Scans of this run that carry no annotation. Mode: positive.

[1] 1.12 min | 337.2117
59.0643:884 216.9482:488 277.0017:42 279.0959:398 295.2091:172 337.2132:999

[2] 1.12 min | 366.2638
88.0782:16 88.1132:999 279.0914:110 314.9159:25 349.3006:16 366.2652:310

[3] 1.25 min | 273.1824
59.0643:53 113.9564:41 128.0719:34 129.0705:43 154.9949:38 157.0983:57 194.9100:64 197.1302:75 211.1130:83 212.1568:55 225.1250:148 226.1350:66 228.1988:80 231.1260:58 240.1484:209 255.1759:407 256.2508:61 273.1790:999

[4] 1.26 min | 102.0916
58.0689:76 60.0483:999 60.0852:154 74.0984:51 102.0935:966

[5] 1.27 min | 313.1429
91.0560:923 149.0265:999 192.9259:197 205.0911:51 313.1410:690

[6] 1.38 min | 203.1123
82.9998:999 101.0078:617 102.0946:150 143.0189:245 143.0544:978 203.1160:106

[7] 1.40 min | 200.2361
54.9885:87 56.9652:11 56.9727:11 57.0754:15 71.9540:43 88.1113:17 98.9760:999 99.0111:13 140.0028:258 158.9914:50 159.0329:95 183.0820:11 200.2358:253

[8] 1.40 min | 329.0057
80.9792:61 98.9866:893 128.9536:22 162.9296:74 174.9901:260 176.9832:87 176.9913:100 222.8785:14 250.9947:142 251.0049:223 252.9990:259 268.9206:32 292.8855:33 329.0097:999

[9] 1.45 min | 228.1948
55.0570:260 67.0531:230 81.0691:316 83.0844:725 91.0574:201 95.0865:479 109.1026:440 127.0872:448 149.0548:999 169.9673:152 175.1436:557 186.9822:288 186.9931:320 193.1514:487 210.1479:203 211.1455:204 211.1711:102 228.1927:636

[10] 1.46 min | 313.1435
65.0413:81 91.0557:927 149.0219:999 205.0825:171 205.0897:185 276.8243:96 294.8430:99 313.1440:737

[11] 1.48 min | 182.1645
99.0945:53 164.0809:138 182.1662:999

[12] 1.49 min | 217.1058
55.0524:54 98.9751:999 115.9648:79 133.9751:85 157.9720:92 158.0199:92 217.1032:718

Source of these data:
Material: lipid standards
Method: positive mode
Run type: standard
Project: Metabolomics Workbench ST000674 - GNPS - Bmal1-ethanol based diet and liver injury
